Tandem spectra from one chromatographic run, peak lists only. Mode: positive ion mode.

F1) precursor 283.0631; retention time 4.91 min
143.0732,12  223.9895,100  283.0632,22

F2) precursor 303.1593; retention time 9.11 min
84.0810,36  95.0857,19  107.0856,28
109.0649,17  109.1013,16  119.0858,17
121.1014,20  133.1013,18  135.0805,17
137.0599,32  137.0963,31  145.1013,16
149.0599,36  165.0549,29  165.0912,20
203.1432,32  241.1591,21  243.1384,29
257.1542,22  285.1490,39  285.1854,26
303.1595,100

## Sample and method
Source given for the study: Ocean Environmental Samples
MS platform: Q Exactive
This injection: method: Q Exactive
Title: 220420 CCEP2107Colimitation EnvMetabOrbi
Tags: Ocean
